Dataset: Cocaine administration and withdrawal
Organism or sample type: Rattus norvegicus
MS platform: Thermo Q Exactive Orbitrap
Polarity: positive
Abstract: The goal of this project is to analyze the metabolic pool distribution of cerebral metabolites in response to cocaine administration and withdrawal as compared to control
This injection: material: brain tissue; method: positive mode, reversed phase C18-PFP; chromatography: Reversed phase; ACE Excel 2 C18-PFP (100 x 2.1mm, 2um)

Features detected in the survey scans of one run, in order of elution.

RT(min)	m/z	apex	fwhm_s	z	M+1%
0.63	866.7	4.8e4	4	-	-
0.63	937.0	4.6e4	3	-	-
0.63	914.4	4.5e4	3	-	-
0.63	650.3	4.5e4	3	-	-
0.63	683.8	4.4e4	4	-	-
0.63	911.5	4.4e4	2	-	-
0.63	848.8	4.4e4	5	1	56
0.63	794.4	4.4e4	4	-	-
0.63	795.5	4.3e4	3	-	-
0.63	948.6	4.3e4	2	-	-
0.63	689.9	4.3e4	4	1	69
0.63	872.6	4.2e4	5	-	-
0.63	676.1	4.2e4	4	1	65
0.63	912.7	4.2e4	2	1	71
0.63	815.3	4.2e4	5	-	-
0.63	600.9	4.1e4	5	-	-
0.63	203.1	4.1e4	4	-	-
0.63	706.8	4.0e4	4	-	-
0.63	524.8	4.0e4	4	-	-
0.63	166.1	3.9e4	1	-	-
0.63	863.6	3.9e4	5	-	-
0.63	808.3	3.9e4	5	-	-
0.63	965.1	3.8e4	4	-	-
0.63	538.8	3.8e4	4	-	-
0.63	868.3	3.8e4	3	-	-
0.63	696.1	3.8e4	2	-	-
0.63	783.7	3.7e4	3	-	-
0.63	810.5	3.7e4	5	-	-
0.63	599.8	3.6e4	6	-	-
0.63	684.8	3.6e4	3	-	-
0.63	831.8	3.6e4	4	-	-
0.63	758.4	3.5e4	2	-	-
0.63	803.2	3.5e4	4	-	-
0.63	532.7	3.4e4	3	-	-
0.63	844.6	3.4e4	4	-	-
0.63	822.2	3.3e4	5	-	-
0.63	686.5	3.2e4	3	-	-
0.63	769.1	3.2e4	3	-	-
0.63	682.7	3.2e4	4	-	-
0.63	514.9	3.1e4	4	-	-
